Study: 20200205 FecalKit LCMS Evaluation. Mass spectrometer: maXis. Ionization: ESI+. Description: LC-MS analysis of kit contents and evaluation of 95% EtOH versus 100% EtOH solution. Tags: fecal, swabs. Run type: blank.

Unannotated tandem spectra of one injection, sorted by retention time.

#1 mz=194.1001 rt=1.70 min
101.9155 : 7 | 108.9338 : 5 |
112.9675 : 4 | 118.9374 : 6 |
121.9937 : 6 | 130.9433 : 3 |
134.9874 : 5 | 135.0213 : 32 |
135.0415 : 7 | 144.9920 : 7 |
151.9265 : 9 | 152.9244 : 10 |
152.9468 : 7 | 167.0078 : 8 |
174.9633 : 4 | 186.9100 : 5 |
194.0993 : 100

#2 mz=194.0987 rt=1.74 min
84.9294 : 4 | 95.0546 : 7 |
106.0089 : 4 | 109.9298 : 7 |
124.0512 : 6 | 128.9400 : 6 |
134.9189 : 6 | 135.0184 : 25 |
139.1013 : 7 | 148.9666 : 9 |
149.9743 : 7 | 150.9923 : 8 |
152.9447 : 7 | 153.9436 : 6 |
156.9493 : 7 | 166.1040 : 8 |
174.9538 : 8 | 176.0064 : 7 |
176.9109 : 5 | 176.9691 : 10 |
176.9897 : 7 | 184.9474 : 6 |
188.9623 : 7 | 194.1012 : 100

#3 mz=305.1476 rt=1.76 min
105.8976 : 67 | 139.9894 : 90 |
158.9797 : 90 | 162.9008 : 77 |
164.9620 : 80 | 166.9193 : 51 |
166.9624 : 54 | 200.9751 : 43 |
232.9531 : 56 | 234.8887 : 49 |
238.9612 : 66 | 262.9131 : 44 |
263.8921 : 100 | 265.0919 : 44 |
268.8930 : 36 | 278.9594 : 48 |
287.9123 : 46 | 303.1432 : 44

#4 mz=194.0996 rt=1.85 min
99.9565 : 8 | 111.9210 : 7 |
114.0222 : 9 | 125.0081 : 6 |
130.9766 : 19 | 133.8980 : 4 |
134.9165 : 8 | 135.0213 : 23 |
136.0216 : 8 | 143.0513 : 4 |
152.9270 : 5 | 158.0005 : 4 |
158.9731 : 5 | 166.9201 : 6 |
176.9841 : 8 | 181.0448 : 8 |
194.0990 : 100

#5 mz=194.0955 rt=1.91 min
84.9273 : 6 | 112.9689 : 8 |
118.0095 : 9 | 135.0206 : 17 |
135.0626 : 8 | 136.0234 : 10 |
140.0007 : 6 | 147.0044 : 9 |
152.9180 : 12 | 152.9361 : 7 |
169.9075 : 4 | 171.9326 : 6 |
184.9550 : 5 | 194.0993 : 100

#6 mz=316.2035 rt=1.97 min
80.0272 : 7 | 81.0375 : 18 |
102.0624 : 22 | 107.9389 : 6 |
112.9628 : 6 | 123.0874 : 8 |
133.0233 : 8 | 134.9141 : 7 |
156.8628 : 9 | 174.8740 : 10 |
175.8681 : 8 | 181.0439 : 10 |
196.9432 : 7 | 204.9148 : 9 |
223.0814 : 7 | 256.9194 : 5 |
268.0870 : 11 | 272.9203 : 8 |
274.0570 : 10 | 293.8548 : 6 |
293.8789 : 7 | 295.8628 : 6 |
316.2023 : 100

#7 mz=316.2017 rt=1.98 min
81.0394 : 9 | 84.9300 : 8 |
102.0623 : 48 | 123.0901 : 13 |
133.0245 : 8 | 140.0434 : 9 |
150.9844 : 7 | 159.9446 : 7 |
167.0040 : 7 | 188.8974 : 7 |
196.1081 : 7 | 200.1411 : 9 |
203.0266 : 8 | 204.8404 : 6 |
215.9105 : 9 | 230.8746 : 7 |
240.9013 : 9 | 257.9069 : 6 |
258.9139 : 9 | 262.9959 : 11 |
267.9019 : 9 | 269.8680 : 7 |
273.1233 : 4 | 280.8929 : 6 |
288.9840 : 8 | 290.9337 : 7 |
297.1727 : 6 | 298.9985 : 6 |
303.9221 : 6 | 314.1844 : 5 |
316.2021 : 100

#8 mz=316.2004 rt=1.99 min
102.0648 : 41 | 103.0672 : 22 |
114.8931 : 8 | 123.0932 : 7 |
124.0907 : 7 | 130.9760 : 5 |
134.0272 : 8 | 182.9642 : 7 |
186.9699 : 8 | 188.9036 : 10 |
205.1013 : 8 | 214.8791 : 5 |
215.9034 : 6 | 224.9180 : 11 |
230.0197 : 8 | 230.9134 : 9 |
232.9140 : 6 | 249.9842 : 7 |
250.8558 : 9 | 272.9153 : 5 |
274.9237 : 8 | 276.9786 : 8 |
278.8541 : 12 | 281.9125 : 9 |
292.9125 : 14 | 296.8641 : 6 |
311.3855 : 7 | 316.2005 : 100

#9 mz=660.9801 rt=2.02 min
135.9850 : 75 | 203.9797 : 59 |
258.8133 : 36 | 260.8103 : 51 |
266.8652 : 44 | 300.8403 : 44 |
308.1042 : 59 | 341.2276 : 43 |
367.9160 : 41 | 382.7769 : 48 |
435.7931 : 56 | 496.0047 : 67 |
505.1846 : 54 | 521.2338 : 48 |
526.0579 : 40 | 530.8196 : 38 |
532.4236 : 59 | 534.8217 : 40 |
558.2029 : 43 | 576.7306 : 100 |
622.0129 : 43 | 623.0667 : 38

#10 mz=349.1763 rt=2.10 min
130.9802 : 5 | 164.9095 : 5 |
176.8579 : 4 | 178.9329 : 5 |
190.8527 : 9 | 193.8546 : 4 |
204.0814 : 5 | 214.9324 : 5 |
222.9664 : 5 | 226.9162 : 6 |
229.9794 : 7 | 238.8613 : 7 |
242.8938 : 6 | 254.8633 : 4 |
271.0351 : 3 | 276.0761 : 5 |
278.8924 : 5 | 288.8457 : 6 |
293.1573 : 3 | 297.0478 : 6 |
300.9335 : 7 | 302.8825 : 7 |
302.9222 : 5 | 305.7942 : 7 |
313.9090 : 7 | 317.9827 : 5 |
325.8316 : 4 | 329.1833 : 5 |
329.8994 : 8 | 339.7555 : 4 |
347.1807 : 4 | 349.1757 : 100

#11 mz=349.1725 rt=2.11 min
82.9134 : 4 | 90.9464 : 3 |
110.9355 : 4 | 114.8922 : 3 |
175.8712 : 5 | 186.9005 : 3 |
186.9398 : 4 | 200.9006 : 4 |
204.0889 : 4 | 204.9603 : 4 |
205.0469 : 3 | 209.0305 : 3 |
219.9283 : 3 | 220.2064 : 4 |
226.8969 : 3 | 232.9148 : 5 |
233.9464 : 3 | 250.9035 : 5 |
255.0521 : 5 | 276.9699 : 4 |
288.8994 : 5 | 293.1245 : 4 |
294.2158 : 6 | 298.9342 : 7 |
299.9122 : 4 | 300.9059 : 4 |
302.9636 : 5 | 308.8509 : 3 |
309.9299 : 3 | 316.9788 : 4 |
318.8897 : 5 | 321.7404 : 4 |
325.1229 : 4 | 329.4083 : 4 |
347.2381 : 5 | 349.1749 : 100

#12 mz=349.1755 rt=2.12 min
90.9465 : 5 | 144.9916 : 5 |
160.9929 : 8 | 161.0728 : 6 |
167.8687 : 10 | 179.9439 : 11 |
195.0021 : 5 | 206.9928 : 10 |
214.8600 : 6 | 225.0066 : 8 |
232.9354 : 4 | 240.8533 : 7 |
250.7756 : 4 | 251.0581 : 5 |
256.7816 : 6 | 268.9380 : 10 |
311.0637 : 11 | 323.0309 : 6 |
331.1802 : 5 | 337.9955 : 9 |
338.9880 : 9 | 339.9984 : 7 |
349.1750 : 100

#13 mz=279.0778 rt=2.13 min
84.9280 : 5 | 108.0171 : 14 |
113.0432 : 6 | 123.0917 : 5 |
124.0641 : 29 | 125.1568 : 3 |
141.9362 : 3 | 152.9269 : 7 |
155.9902 : 21 | 157.0024 : 7 |
169.9089 : 6 | 176.9940 : 6 |
178.9060 : 6 | 180.9111 : 6 |
181.0401 : 9 | 186.0137 : 37 |
191.0855 : 6 | 196.8833 : 8 |
204.0287 : 22 | 212.9310 : 8 |
213.0971 : 10 | 214.1007 : 6 |
215.0382 : 5 | 221.1030 : 5 |
232.9045 : 4 | 236.9274 : 8 |
254.9362 : 5 | 258.9435 : 6 |
260.8726 : 6 | 260.9118 : 9 |
263.0278 : 6 | 266.9685 : 6 |
279.0809 : 100

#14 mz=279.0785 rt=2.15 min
92.0199 : 4 | 93.0279 : 1 |
108.0175 : 9 | 122.0423 : 1 |
124.0614 : 25 | 125.0462 : 1 |
125.0629 : 2 | 155.9892 : 15 |
156.9946 : 1 | 157.9936 : 1 |
186.0142 : 15 | 187.0186 : 3 |
204.0266 : 20 | 205.0269 : 1 |
206.0221 : 1 | 213.0977 : 7 |
267.9402 : 1 | 279.0787 : 100

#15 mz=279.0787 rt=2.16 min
92.0202 : 4 | 108.0175 : 6 |
122.0462 : 1 | 123.0524 : 1 |
124.0622 : 18 | 125.0639 : 2 |
155.9899 : 16 | 156.9947 : 1 |
173.9999 : 1 | 186.0144 : 17 |
187.0153 : 1 | 204.0266 : 17 |
205.0265 : 1 | 206.0271 : 1 |
213.0984 : 4 | 279.0791 : 100

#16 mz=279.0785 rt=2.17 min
92.0203 : 6 | 93.0269 : 1 |
108.0174 : 6 | 109.0205 : 1 |
122.0473 : 1 | 123.0528 : 1 |
124.0621 : 21 | 125.0644 : 1 |
155.9899 : 17 | 156.9935 : 2 |
157.9862 : 1 | 186.0144 : 18 |
187.0172 : 2 | 204.0264 : 15 |
205.0281 : 2 | 213.0967 : 3 |
279.0788 : 100

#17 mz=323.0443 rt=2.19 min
123.0136 : 11 | 156.9912 : 5 |
182.0742 : 10 | 193.1005 : 11 |
214.9027 : 8 | 232.9854 : 8 |
238.9708 : 9 | 284.8841 : 11 |
305.2426 : 8 | 305.7950 : 12 |
316.8757 : 9 | 321.1951 : 14 |
323.0472 : 100

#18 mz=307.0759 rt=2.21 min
122.0790 : 5 | 123.0561 : 5 |
124.0618 : 4 | 125.0668 : 12 |
136.0126 : 5 | 137.1018 : 5 |
140.0371 : 6 | 144.9032 : 4 |
148.0258 : 9 | 178.8658 : 4 |
183.9888 : 8 | 186.0189 : 4 |
186.9700 : 5 | 194.8938 : 8 |
196.0708 : 3 | 200.9658 : 5 |
204.0312 : 15 | 213.0919 : 13 |
218.9344 : 4 | 220.8614 : 4 |
223.0822 : 5 | 224.1271 : 3 |
230.9411 : 4 | 231.0872 : 7 |
241.0966 : 13 | 242.1063 : 4 |
242.9314 : 5 | 247.9068 : 6 |
262.1775 : 6 | 287.0027 : 4 |
297.0056 : 4 | 300.8946 : 7 |
303.9881 : 4 | 305.0670 : 6 |
305.1442 : 14 | 307.0746 : 100

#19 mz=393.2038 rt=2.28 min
148.9921 : 3 | 169.0642 : 3 |
179.0193 : 3 | 194.8864 : 5 |
204.9555 : 4 | 214.9940 : 5 |
224.9065 : 5 | 229.9077 : 5 |
238.8134 : 4 | 240.8945 : 3 |
248.9351 : 4 | 263.1092 : 3 |
267.9016 : 4 | 283.0881 : 4 |
302.9905 : 5 | 306.9155 : 4 |
310.8264 : 3 | 315.9813 : 4 |
318.9698 : 6 | 323.0186 : 4 |
324.8311 : 5 | 328.1721 : 3 |
328.8095 : 3 | 329.9778 : 3 |
330.8980 : 4 | 332.8592 : 4 |
334.8036 : 3 | 336.3744 : 7 |
336.8133 : 3 | 347.9209 : 3 |
373.2241 : 3 | 393.2032 : 100

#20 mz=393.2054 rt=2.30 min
80.9170 : 5 | 97.9323 : 6 |
130.9778 : 4 | 194.9922 : 6 |
220.0115 : 5 | 242.8162 : 6 |
249.9084 : 4 | 252.9630 : 4 |
253.0536 : 3 | 257.0091 : 5 |
257.0838 : 5 | 263.8667 : 5 |
270.9142 : 4 | 272.8670 : 7 |
279.9665 : 6 | 282.9343 : 7 |
285.9229 : 5 | 297.0060 : 6 |
310.8363 : 4 | 311.1490 : 4 |
312.1470 : 5 | 314.9322 : 12 |
328.9157 : 7 | 332.8877 : 4 |
344.8765 : 7 | 348.0062 : 5 |
348.9990 : 9 | 353.0268 : 6 |
358.9573 : 4 | 362.8354 : 4 |
364.9416 : 5 | 373.8695 : 5 |
391.0432 : 5 | 391.2434 : 5 |
391.2662 : 4 | 393.2057 : 100

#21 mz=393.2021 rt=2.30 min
82.0339 : 10 | 105.9768 : 16 |
109.0753 : 13 | 114.9629 : 6 |
130.9814 : 8 | 200.0293 : 18 |
210.9231 : 7 | 212.9988 : 10 |
237.9455 : 8 | 247.0074 : 10 |
248.8924 : 6 | 249.9441 : 9 |
269.9574 : 7 | 270.3356 : 7 |
276.9322 : 11 | 292.8888 : 6 |
304.9120 : 11 | 308.1020 : 6 |
327.9493 : 11 | 329.8379 : 9 |
334.8977 : 8 | 334.9292 : 7 |
336.4080 : 17 | 338.9293 : 9 |
340.9398 : 10 | 343.8275 : 11 |
349.0783 : 9 | 349.9135 : 9 |
350.4156 : 8 | 359.8658 : 9 |
363.1248 : 7 | 365.1773 : 7 |
369.0382 : 10 | 375.0129 : 9 |
385.0103 : 9 | 393.2007 : 100

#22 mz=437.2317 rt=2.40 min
80.9134 : 13 | 154.9615 : 9 |
183.0475 : 12 | 188.9055 : 10 |
189.1117 : 11 | 236.8269 : 10 |
241.9498 : 12 | 270.9555 : 12 |
280.9097 : 8 | 286.9405 : 11 |
300.9123 : 8 | 304.8349 : 13 |
315.3083 : 15 | 318.3792 : 11 |
319.1834 : 15 | 321.8847 : 14 |
324.9102 : 14 | 325.8338 : 12 |
334.9368 : 12 | 356.8450 : 9 |
367.0013 : 6 | 368.3857 : 12 |
369.1822 : 7 | 389.8427 : 10 |
390.3754 : 11 | 391.8123 : 9 |
402.2224 : 9 | 426.4846 : 9 |
437.2364 : 100

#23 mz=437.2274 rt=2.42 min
132.9373 : 55 | 140.0422 : 43 |
160.8942 : 48 | 168.9848 : 48 |
184.8859 : 45 | 202.9784 : 52 |
214.9673 : 70 | 223.0219 : 57 |
229.0355 : 50 | 240.9560 : 52 |
247.9178 : 72 | 262.8245 : 45 |
272.0410 : 82 | 276.9419 : 50 |
280.8729 : 42 | 287.0998 : 42 |
305.9175 : 67 | 306.3707 : 100 |
307.1225 : 42 | 328.9363 : 80 |
349.3950 : 62 | 349.9538 : 53 |
354.2662 : 67 | 357.4288 : 52 |
370.1152 : 67 | 372.3734 : 80 |
381.8628 : 33 | 383.8474 : 67 |
392.9179 : 93 | 403.0045 : 53 |
403.1263 : 67 | 404.7051 : 67 |
404.9012 : 33 | 425.8153 : 48 |
434.8645 : 38

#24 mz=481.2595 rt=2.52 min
80.9148 : 9 | 150.9847 : 7 |
158.9828 : 8 | 188.9022 : 9 |
217.8261 : 11 | 223.0716 : 7 |
236.0049 : 7 | 254.8412 : 10 |
258.9882 : 9 | 262.9267 : 7 |
278.9919 : 6 | 308.1728 : 10 |
308.8126 : 11 | 323.8639 : 11 |
347.9267 : 9 | 354.8472 : 12 |
383.0395 : 13 | 399.8285 : 9 |
400.0730 : 9 | 414.1762 : 15 |
414.9496 : 7 | 424.3418 : 9 |
436.9636 : 9 | 461.4469 : 7 |
462.4757 : 11 | 481.2592 : 100

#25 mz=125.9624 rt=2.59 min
84.9298 : 100 | 85.9319 : 4 |
102.9436 : 11 | 125.9590 : 14

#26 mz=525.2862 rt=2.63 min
133.0559 : 4 | 169.0374 : 6 |
172.8826 : 8 | 176.0615 : 6 |
214.8994 : 9 | 244.8427 : 6 |
248.9400 : 8 | 268.8720 : 6 |
273.9809 : 5 | 284.8720 : 6 |
312.3034 : 7 | 328.9894 : 6 |
340.9515 : 6 | 344.8017 : 6 |
347.8988 : 5 | 352.8673 : 6 |
358.9186 : 4 | 366.9092 : 6 |
368.8688 : 6 | 390.8301 : 4 |
391.1214 : 4 | 391.9029 : 8 |
406.8953 : 7 | 429.1832 : 10 |
429.8002 : 6 | 430.8240 : 4 |
438.8170 : 7 | 446.8216 : 6 |
454.0607 : 8 | 458.8043 : 4 |
465.7068 : 5 | 468.9391 : 10 |
470.2813 : 6 | 501.3667 : 7 |
520.7901 : 6 | 525.2845 : 100

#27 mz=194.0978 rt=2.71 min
86.9449 : 12 | 109.9342 : 6 |
118.8994 : 12 | 118.9827 : 7 |
128.9619 : 8 | 135.0224 : 9 |
136.0232 : 6 | 138.9419 : 10 |
152.9403 : 11 | 154.8957 : 7 |
161.0311 : 8 | 165.0495 : 8 |
176.9948 : 10 | 194.0993 : 100

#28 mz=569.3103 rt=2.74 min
224.9968 : 6 | 228.9096 : 6 |
258.8305 : 4 | 265.7680 : 4 |
287.0522 : 6 | 341.9571 : 7 |
363.4229 : 6 | 363.8486 : 7 |
366.8125 : 7 | 378.9457 : 6 |
381.7878 : 6 | 388.9318 : 6 |
402.1265 : 6 | 410.8805 : 6 |
424.7862 : 4 | 425.8501 : 6 |
425.9197 : 5 | 426.9990 : 4 |
460.9853 : 5 | 462.1035 : 4 |
466.4522 : 8 | 477.8882 : 8 |
477.9859 : 6 | 482.7937 : 8 |
497.2784 : 5 | 498.7526 : 6 |
502.8448 : 4 | 505.7652 : 5 |
511.0795 : 4 | 514.7864 : 7 |
524.8438 : 4 | 532.8857 : 4 |
533.0789 : 6 | 540.6541 : 5 |
565.7797 : 5 | 569.3113 : 100

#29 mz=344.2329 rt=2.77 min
80.9173 : 7 | 90.0598 : 20 |
102.9446 : 11 | 123.0916 : 6 |
126.9815 : 7 | 130.0984 : 52 |
130.8594 : 8 | 131.1024 : 9 |
140.0436 : 7 | 160.9918 : 5 |
170.8849 : 5 | 184.8647 : 5 |
187.1344 : 8 | 204.8670 : 11 |
209.0366 : 7 | 213.8312 : 8 |
214.9108 : 9 | 224.9239 : 6 |
225.9565 : 7 | 241.8208 : 11 |
248.9919 : 6 | 252.7852 : 9 |
268.8810 : 5 | 285.1367 : 8 |
291.8918 : 6 | 293.9238 : 6 |
305.9854 : 5 | 319.8453 : 10 |
321.0667 : 5 | 342.1461 : 14 |
344.2351 : 100

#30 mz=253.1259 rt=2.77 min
84.9281 : 5 | 102.9450 : 8 |
107.0572 : 8 | 145.0479 : 9 |
152.9195 : 4 | 158.9041 : 11 |
169.0352 : 6 | 176.8454 : 8 |
179.9706 : 6 | 190.8364 : 6 |
192.9069 : 5 | 194.9174 : 9 |
195.9001 : 7 | 204.8449 : 5 |
209.9982 : 7 | 211.0487 : 5 |
211.9661 : 9 | 246.9540 : 7 |
247.9952 : 6 | 253.1282 : 100

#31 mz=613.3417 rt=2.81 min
136.8981 : 7 | 147.0945 : 9 |
176.8940 : 7 | 197.9456 : 9 |
226.9352 : 7 | 276.8765 : 6 |
290.8318 : 6 | 298.1184 : 6 |
312.0034 : 10 | 319.9751 : 5 |
373.0938 : 8 | 392.2026 : 8 |
392.7906 : 7 | 393.7682 : 7 |
398.8478 : 7 | 404.8346 : 8 |
410.8248 : 8 | 437.8084 : 7 |
444.9965 : 7 | 451.8387 : 9 |
455.9602 : 12 | 456.8497 : 8 |
476.0067 : 8 | 499.4753 : 9 |
510.8685 : 6 | 516.8654 : 8 |
517.8121 : 6 | 528.3303 : 9 |
539.6545 : 8 | 541.0867 : 6 |
563.9906 : 9 | 585.9627 : 10 |
590.7916 : 8 | 596.8481 : 7 |
611.8231 : 6 | 613.3348 : 100

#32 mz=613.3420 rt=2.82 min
111.0563 : 8 | 228.8891 : 11 |
248.9239 : 9 | 298.9924 : 5 |
311.0677 : 8 | 317.9385 : 9 |
337.1533 : 8 | 349.9740 : 11 |
356.8913 : 13 | 366.8292 : 6 |
366.9198 : 12 | 370.9140 : 7 |
422.7882 : 9 | 426.8409 : 6 |
439.0267 : 7 | 448.8048 : 8 |
454.7762 : 7 | 479.7979 : 8 |
480.5824 : 11 | 481.9813 : 8 |
484.8541 : 6 | 490.8309 : 15 |
495.5318 : 11 | 499.0764 : 9 |
514.1370 : 8 | 523.1688 : 9 |
527.1931 : 10 | 545.2880 : 11 |
548.7736 : 8 | 556.6996 : 7 |
557.7664 : 8 | 557.8608 : 10 |
566.7899 : 5 | 591.9037 : 9 |
592.3185 : 9 | 613.3453 : 100

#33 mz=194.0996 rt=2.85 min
84.9295 : 13 | 102.9193 : 7 |
113.9133 : 8 | 116.9420 : 6 |
121.0545 : 5 | 135.0202 : 41 |
135.9824 : 8 | 140.9036 : 6 |
141.9462 : 3 | 148.9660 : 6 |
150.9944 : 6 | 151.9429 : 9 |
152.9243 : 17 | 155.8914 : 10 |
157.0779 : 6 | 177.0330 : 6 |
181.0497 : 5 | 194.0982 : 100

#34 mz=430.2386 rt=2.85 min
81.0394 : 3 | 84.0500 : 3 |
115.0130 : 4 | 123.0937 : 11 |
145.0477 : 1 | 159.0443 : 15 |
197.8497 : 1 | 216.1059 : 43 |
217.1083 : 7 | 242.1194 : 2 |
255.1437 : 2 | 257.0711 : 1 |
298.1836 : 2 | 316.2174 : 1 |
374.1741 : 1 | 379.1852 : 2 |
381.8804 : 1 | 410.7141 : 1 |
430.2393 : 100

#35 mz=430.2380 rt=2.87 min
115.0112 : 2 | 123.0919 : 9 |
159.0437 : 11 | 176.0713 : 2 |
216.1059 : 56 | 217.1082 : 8 |
218.1109 : 2 | 226.9418 : 3 |
242.1217 : 5 | 298.1923 : 2 |
430.2381 : 100

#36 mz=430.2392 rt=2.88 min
81.0422 : 2 | 115.0139 : 3 |
123.0923 : 12 | 159.0440 : 12 |
176.0750 : 2 | 206.9888 : 2 |
209.0723 : 2 | 216.1065 : 53 |
217.1080 : 7 | 242.1257 : 5 |
298.1866 : 2 | 318.1815 : 2 |
408.4631 : 3 | 430.2385 : 100

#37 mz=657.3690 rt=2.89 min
226.9362 : 8 | 272.9373 : 6 |
308.8663 : 4 | 355.3966 : 6 |
362.8134 : 4 | 370.8792 : 7 |
378.8248 : 4 | 380.8003 : 6 |
395.4885 : 6 | 401.0060 : 4 |
425.9850 : 7 | 449.5030 : 6 |
452.9933 : 5 | 459.7732 : 5 |
472.7413 : 7 | 483.8840 : 8 |
521.6562 : 5 | 532.9246 : 6 |
534.4329 : 7 | 544.9433 : 6 |
554.7629 : 7 | 566.1437 : 7 |
577.3156 : 5 | 594.0192 : 4 |
599.1801 : 4 | 608.8740 : 5 |
609.7946 : 5 | 610.4952 : 8 |
611.1934 : 4 | 626.7943 : 6 |
627.7969 : 4 | 631.8423 : 5 |
632.7656 : 4 | 640.9994 : 13 |
655.0804 : 5 | 657.3653 : 100

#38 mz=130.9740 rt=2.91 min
84.9295 : 24 | 86.0644 : 35 |
87.9831 : 100 | 88.9237 : 35 |
90.9476 : 25 | 90.9570 : 33 |
96.9727 : 31 | 103.9813 : 76 |
112.0012 : 39 | 113.9386 : 44 |
116.9684 : 24 | 118.9557 : 18 |
121.9981 : 81 | 126.9714 : 34 |
129.0131 : 25 | 130.9752 : 29

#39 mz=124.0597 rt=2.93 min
77.0090 : 5 | 83.9061 : 8 |
99.9194 : 8 | 124.0608 : 100

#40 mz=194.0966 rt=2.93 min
86.9334 : 8 | 90.9459 : 7 |
98.9453 : 6 | 107.0226 : 5 |
107.0618 : 6 | 114.9453 : 10 |
125.9391 : 7 | 133.0446 : 8 |
135.0204 : 33 | 138.9843 : 4 |
152.9298 : 18 | 158.9753 : 8 |
160.9602 : 9 | 160.9859 : 9 |
162.9982 : 7 | 164.9752 : 6 |
170.9488 : 6 | 174.9528 : 7 |
184.9738 : 8 | 194.0993 : 100
